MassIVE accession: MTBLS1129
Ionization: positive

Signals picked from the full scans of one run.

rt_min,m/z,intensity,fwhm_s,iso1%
1.52,198.940,1.5e4,1,-
1.52,188.920,1.1e4,2,-
1.52,163.028,1.1e4,2,-
1.52,318.878,1.1e4,2,-
1.52,88.021,1.1e4,1,-
1.52,194.153,1.1e4,53,-
1.52,350.836,1.0e4,2,-
1.52,100.111,9.0e3,2,-
1.52,151.035,7.7e3,49,-
1.52,259.992,6.7e3,2,-
1.56,236.070,2.4e4,29,-
1.65,215.092,7.0e3,52,-
1.68,173.078,2.4e4,4,-
1.69,218.151,9.1e3,23,14
1.70,290.945,8.0e3,37,-
1.71,203.034,8.8e3,48,-
1.71,290.086,7.8e3,5,-
1.71,257.979,6.7e3,11,-
1.72,165.047,6.3e3,22,-
1.73,128.019,2.0e4,51,-
1.73,159.968,8.7e3,51,-
1.73,220.023,6.7e3,33,-
1.74,273.955,1.2e4,49,-
1.74,118.122,8.8e3,43,11
1.74,79.018,7.0e3,49,-
1.75,160.987,1.4e4,50,-
1.78,293.073,2.8e4,4,11
1.78,134.117,1.1e4,8,-
1.78,375.114,7.9e3,3,17
1.78,275.073,4.9e4,3,10
1.78,291.050,2.3e4,4,-
1.78,159.027,1.4e4,4,-
1.78,527.160,8.2e3,2,23
1.79,275.077,5.2e4,4,-
1.79,123.053,8.8e3,3,-
1.82,294.045,1.5e4,3,-
1.82,112.050,1.3e4,2,-
1.82,549.135,8.2e3,2,20
1.82,297.107,7.8e3,3,-
1.83,283.130,1.1e4,3,17
1.83,192.066,2.0e4,3,9
1.83,209.091,1.0e4,3,10
1.83,184.002,6.1e3,14,-
1.84,97.992,2.8e4,51,-
1.84,146.060,1.1e4,3,-
1.84,185.023,6.7e3,17,-
1.85,321.109,7.8e3,2,32
1.85,603.265,7.3e3,1,27
1.85,444.207,6.3e3,2,23
1.85,167.012,8.5e3,48,-
1.86,142.976,1.6e4,51,-
1.86,290.170,8.9e3,2,16
1.86,123.040,7.2e3,5,-
1.86,139.018,6.8e3,50,-
1.86,345.223,8.3e3,3,20
1.87,334.519,6.8e3,2,-
1.87,346.035,1.7e4,2,23
1.87,112.050,1.5e4,2,-
1.87,630.082,1.4e4,2,21
1.87,355.039,1.3e4,2,-
1.87,542.067,1.2e4,2,-
1.87,327.056,1.1e4,2,-
1.87,136.062,1.0e4,1,-
1.87,653.113,8.6e3,3,-
1.88,152.056,2.3e4,2,-
1.88,266.658,1.8e4,2,-
1.88,354.030,1.3e4,2,24
1.88,302.177,9.6e3,2,29
1.88,310.175,1.6e4,7,16
1.89,307.066,3.8e4,2,10
1.89,284.161,2.2e4,2,-
1.89,669.106,1.8e4,2,33
1.89,532.308,1.2e4,2,28
1.89,479.584,9.1e3,3,40
1.89,167.089,4.2e4,4,-
1.89,166.218,3.0e4,3,-
1.89,263.071,8.4e3,4,-
1.89,479.579,8.0e3,2,45
1.90,188.067,1.4e4,4,11
1.90,245.058,8.8e3,3,-
1.90,254.161,6.0e3,2,-
1.90,149.060,4.9e4,3,9
1.90,120.879,3.8e4,2,-
1.90,77.038,3.0e4,3,7
1.90,93.070,2.7e4,3,10
1.90,204.033,2.4e4,3,9
1.90,117.057,2.0e4,2,-
1.90,131.049,2.0e4,3,-
1.90,388.087,1.7e4,2,40
1.90,267.029,1.7e4,4,-
1.90,234.062,1.7e4,2,20
1.90,302.002,1.6e4,3,11
1.90,391.093,1.6e4,3,16
1.90,518.214,1.5e4,2,36
1.90,556.166,1.3e4,2,37
1.90,467.080,1.3e4,2,20
1.90,286.574,1.2e4,2,9
1.90,564.151,1.2e4,2,63
1.90,470.624,1.2e4,2,53
1.90,759.197,8.5e3,2,-
1.90,380.098,8.4e3,2,51
1.90,462.638,8.2e3,2,66
1.90,572.638,8.1e3,2,-
1.90,385.084,7.7e3,2,19
1.90,353.134,7.6e3,2,36
1.91,453.065,1.1e4,3,19
1.91,333.991,1.1e4,4,13
1.91,247.128,3.5e4,3,9
1.91,488.282,2.1e4,2,20
1.91,320.511,1.3e4,2,56
1.91,480.261,1.1e4,2,53
1.92,281.113,1.0e4,3,-
1.92,304.162,8.9e3,2,-
1.92,417.246,7.5e3,2,-
1.92,439.597,7.1e3,2,-
1.92,589.139,1.6e4,2,-
1.92,244.645,7.0e3,2,-
1.93,306.051,1.1e4,2,19
1.93,279.096,1.0e4,3,-
1.93,112.051,1.0e4,2,-
1.93,238.105,9.2e3,2,-
1.93,462.101,6.6e3,2,-
1.93,367.151,1.8e4,2,-
1.94,336.071,4.8e4,2,-
1.94,298.115,2.3e4,2,-
1.94,244.165,8.9e3,2,-
1.94,357.251,8.8e3,3,-
1.94,322.187,2.2e4,2,18
1.95,382.221,1.0e4,2,62
1.95,576.243,9.7e3,2,29
1.95,401.214,7.2e3,2,24
1.96,236.070,7.5e3,8,-
1.96,605.796,6.2e3,2,58
1.96,240.102,3.3e4,2,15
1.96,262.083,8.4e3,2,-
1.97,342.165,4.3e4,2,16
1.97,263.596,3.6e4,2,23
1.97,152.056,2.2e4,4,-
1.97,255.945,7.1e3,3,-
1.97,263.593,3.3e4,3,25
1.97,574.123,8.3e3,3,21
1.98,497.270,3.1e4,2,18
1.98,475.287,2.0e4,2,21
1.98,328.137,1.9e4,3,-
1.98,151.061,1.3e4,2,-
1.98,376.170,9.3e3,3,13
1.99,265.080,1.5e4,2,11
1.99,137.047,1.3e4,2,-
2.00,221.093,2.5e4,2,-
2.00,298.116,2.2e4,2,13
2.00,336.069,1.7e4,3,-
2.00,128.019,1.3e4,9,-
2.00,288.193,6.5e3,2,-
2.01,364.875,2.8e4,2,-
2.01,381.701,9.9e3,2,41
2.02,241.981,3.4e4,2,-
2.02,88.953,2.2e4,1,-
2.02,198.939,1.5e4,2,-
2.02,273.955,9.6e3,24,-
2.02,88.022,9.5e3,1,-
2.02,231.909,8.7e3,13,-
2.02,91.054,8.4e3,1,-
2.02,77.038,8.1e3,2,-
2.02,100.111,8.1e3,1,-
2.02,151.034,7.7e3,20,-
2.02,259.992,7.1e3,1,-
2.02,214.090,5.0e4,25,-
2.02,110.008,1.6e4,25,-
2.02,141.958,1.4e4,24,-
2.02,330.165,1.3e4,2,-
2.02,273.951,7.2e3,3,-
2.02,219.135,6.4e3,3,-
2.02,300.144,6.1e3,2,-
2.03,158.027,2.1e4,31,-
2.03,368.144,1.1e4,2,-
2.04,308.086,2.1e4,2,12
2.04,430.230,1.9e4,2,21
2.04,446.197,1.6e4,2,44
2.04,326.144,1.4e4,2,24
2.04,194.103,1.2e4,1,-
2.04,297.801,1.2e4,2,-
2.04,334.648,1.1e4,2,33
2.04,285.155,9.5e3,2,53
2.04,630.345,9.3e3,2,34
2.04,470.739,8.4e3,2,50
2.04,352.196,7.2e3,2,-
2.04,201.123,6.7e3,3,19
2.04,517.261,6.5e3,2,29
2.04,298.133,1.1e4,3,-
2.04,407.688,1.1e4,2,37
2.04,279.092,7.2e3,6,-
2.04,245.128,7.1e3,2,-
2.04,348.102,6.4e3,2,-
2.05,215.092,6.9e3,24,-
2.05,170.060,2.2e4,2,11
2.05,472.241,2.1e4,2,-
2.05,280.119,1.6e4,2,-
2.05,214.585,1.4e4,2,-
2.05,247.128,1.3e4,2,-
2.05,195.611,9.4e3,2,-
2.05,204.132,7.5e3,2,-
2.05,159.090,7.2e3,2,-
2.05,412.193,7.0e3,2,23
2.06,130.065,8.4e3,2,-
2.06,137.045,7.1e3,2,-
2.06,311.124,3.3e4,2,-
2.06,494.309,6.2e3,2,23
2.07,502.250,2.3e4,2,22
2.07,377.669,1.8e4,2,33
2.07,716.379,1.1e4,2,-
2.07,333.076,1.0e4,2,-
2.07,402.211,8.0e3,2,48
2.07,317.112,7.5e3,2,-
2.08,360.201,8.3e3,2,41
2.08,395.906,6.3e3,2,-
2.08,236.073,6.1e3,9,-
2.08,506.256,6.5e3,3,52
2.09,427.141,8.5e3,2,25
2.10,439.179,6.9e3,2,21
2.10,279.092,6.3e3,4,-
2.11,261.067,3.4e4,2,-
2.11,258.064,3.1e4,2,-
2.11,203.139,1.3e4,2,-
2.11,481.243,1.3e4,2,49
2.11,150.049,8.3e3,2,19
2.11,129.537,8.2e3,2,-
2.11,409.207,8.0e3,2,21
2.11,276.075,7.3e3,2,-
2.11,242.100,3.2e4,2,-
2.11,138.541,9.8e3,2,-
2.11,202.106,9.1e3,1,-
2.11,299.091,7.5e3,1,-
2.12,170.080,1.5e4,2,-
2.13,568.306,2.0e4,2,-
2.13,437.729,9.2e3,2,14
2.13,382.160,7.6e3,2,-
2.13,189.122,6.2e3,3,-
2.13,312.130,2.4e4,2,-
2.13,350.087,2.2e4,2,-
2.13,299.189,1.5e4,2,35
2.13,252.071,1.3e4,2,-
2.13,225.161,1.0e4,2,-
2.13,310.175,8.3e3,3,17
2.13,141.000,6.7e3,23,-
2.15,231.129,3.9e4,2,24
2.15,237.125,1.1e4,2,-
2.15,204.135,9.4e3,2,-
2.15,347.849,6.1e3,2,48
2.15,461.251,2.9e4,2,-
2.15,390.211,2.5e4,2,23
2.15,344.687,1.8e4,2,32
2.15,201.123,1.6e4,2,-
2.15,250.103,1.3e4,2,-
2.15,229.121,1.1e4,2,-
2.16,404.224,2.3e4,2,56
2.16,223.109,1.4e4,2,11
2.16,367.201,1.1e4,2,-
2.16,229.118,1.0e4,3,-
2.16,533.256,7.7e3,2,-
2.17,286.175,1.2e4,2,-
2.17,160.986,1.1e4,24,-
2.17,139.018,7.6e3,24,-
2.18,243.133,1.2e4,2,-
2.18,185.022,6.2e3,24,-
2.19,408.883,1.2e4,2,56
2.19,312.191,7.3e3,2,23
2.20,304.151,1.2e4,2,17
2.20,207.110,1.0e4,2,-
2.20,332.527,9.8e3,2,-
2.20,201.043,7.9e3,1,-
2.21,516.764,1.0e4,2,-
2.21,543.277,4.6e4,2,21
2.21,253.128,1.8e4,2,-
2.21,200.603,1.7e4,2,-
2.21,400.197,1.6e4,2,-
2.21,291.115,1.5e4,2,29
2.21,186.560,1.2e4,2,31
2.21,235.119,7.3e3,2,-
2.22,316.145,4.3e4,2,21
2.22,203.066,2.8e4,2,-
2.22,254.135,2.0e4,2,-
2.22,132.102,1.8e4,2,-
2.22,195.563,1.0e4,2,-
2.22,173.081,8.7e3,2,-
2.22,372.110,8.0e3,2,-
2.22,482.760,7.7e3,2,50
2.22,446.737,6.2e3,3,-
2.22,417.244,3.9e4,2,17
2.22,615.308,1.6e4,2,-
2.22,195.063,1.2e4,2,-
2.22,373.200,8.5e3,2,40
2.22,349.206,8.0e3,2,-
2.23,365.557,5.1e4,2,-
2.23,213.160,4.8e4,2,-
2.23,430.229,3.5e4,2,-
2.23,403.158,1.7e4,2,36
2.23,637.291,1.5e4,2,32
2.23,751.392,1.2e4,2,40
2.23,359.267,1.2e4,2,-
2.23,517.495,1.2e4,2,-
2.23,392.169,9.2e3,2,40
2.23,300.191,8.6e3,3,15
2.23,344.182,6.7e3,3,-
2.23,395.670,6.5e3,2,52
2.23,376.196,2.6e4,2,46
2.23,185.164,1.9e4,3,14
2.23,395.174,1.6e4,2,21
2.23,334.649,1.6e4,2,-
2.23,388.154,1.6e4,2,34
2.23,767.362,1.5e4,2,34
2.23,279.096,6.7e3,3,-
2.23,491.730,6.3e3,2,49
2.24,302.195,1.7e4,2,-
2.24,485.359,1.5e4,2,23
2.24,269.109,6.5e3,2,44
2.24,606.317,1.8e4,2,63
2.24,195.149,1.6e4,1,-
2.24,546.788,9.5e3,2,23
2.25,431.231,1.0e4,3,40
2.26,576.253,3.1e4,2,27
2.26,536.801,2.7e4,2,52
2.26,554.269,1.4e4,2,33
2.26,206.048,9.2e3,2,-
2.26,597.328,8.7e3,2,64
2.26,398.550,6.9e3,2,-
2.26,436.749,6.9e3,3,-
2.26,532.288,4.8e4,2,22
2.26,480.261,4.1e4,2,45
2.26,390.213,4.0e4,2,-
2.26,403.878,3.7e4,2,57
2.26,285.622,2.9e4,2,31
2.26,461.249,2.0e4,2,24
2.26,303.163,1.8e4,2,24
2.26,605.310,1.5e4,2,62
2.26,303.413,1.2e4,1,-
2.26,391.769,1.1e4,1,-
2.26,296.136,1.0e4,2,-
2.26,624.286,8.1e3,2,65
2.26,416.526,7.9e3,1,64
2.26,143.081,6.1e3,2,-
2.27,229.155,2.1e4,3,-
2.27,332.218,1.4e4,3,14
2.27,296.132,1.2e4,3,-
2.27,330.826,1.6e4,2,51
2.27,495.732,1.4e4,2,51
2.27,312.174,1.4e4,2,49
2.27,451.265,9.7e3,2,-
2.27,251.629,9.4e3,2,-
2.27,502.250,8.7e3,2,-
2.27,330.192,7.9e3,1,-
2.28,253.118,1.9e4,2,-
2.28,588.286,1.4e4,2,26
2.28,523.684,1.2e4,2,-
2.28,159.076,1.2e4,2,-
2.28,523.481,8.2e3,3,-
2.28,523.881,7.6e3,2,-
2.29,290.170,2.5e4,2,-
2.29,235.109,1.6e4,2,-
2.29,207.113,1.4e4,3,16
2.29,370.865,1.4e4,2,-
2.29,366.192,1.2e4,2,56
2.29,555.792,1.1e4,2,60
2.29,724.322,7.8e3,5,-
2.29,462.221,6.5e3,2,-
2.29,359.658,4.0e4,3,32
2.29,240.111,1.3e4,2,-
2.29,452.283,6.9e3,2,-
2.30,392.705,2.4e4,2,44
2.30,392.956,2.0e4,2,-
2.30,546.301,1.6e4,3,-
2.30,314.367,1.3e4,2,-
2.30,314.568,1.1e4,2,-
2.30,239.149,7.3e3,3,-
2.30,136.061,7.2e3,3,-
2.30,354.207,6.6e3,3,-
2.30,298.096,2.1e4,3,14
2.30,546.501,1.5e4,2,-
2.30,546.101,1.4e4,2,-
2.30,571.061,1.2e4,2,-
2.30,523.272,1.0e4,2,-
2.30,682.622,8.5e3,2,-
2.30,682.365,7.0e3,4,93
2.31,347.693,9.9e3,2,-
2.31,570.808,8.9e3,1,106
2.31,546.706,8.6e3,2,-
2.31,494.259,8.5e3,2,-
2.31,494.012,7.7e3,2,60
2.31,544.060,6.4e3,2,-
2.31,641.834,9.5e3,2,61
2.31,463.250,6.0e3,3,67
2.32,629.363,9.0e3,2,-
2.32,371.512,8.2e3,2,54
2.32,551.562,7.5e3,2,-
2.32,556.762,6.7e3,2,60
2.32,571.915,6.1e3,2,-
2.32,200.604,1.3e4,3,27
2.32,346.223,8.3e3,2,-
2.32,229.155,7.5e3,4,-
2.33,651.343,9.2e3,2,-
2.33,485.359,3.5e4,2,24
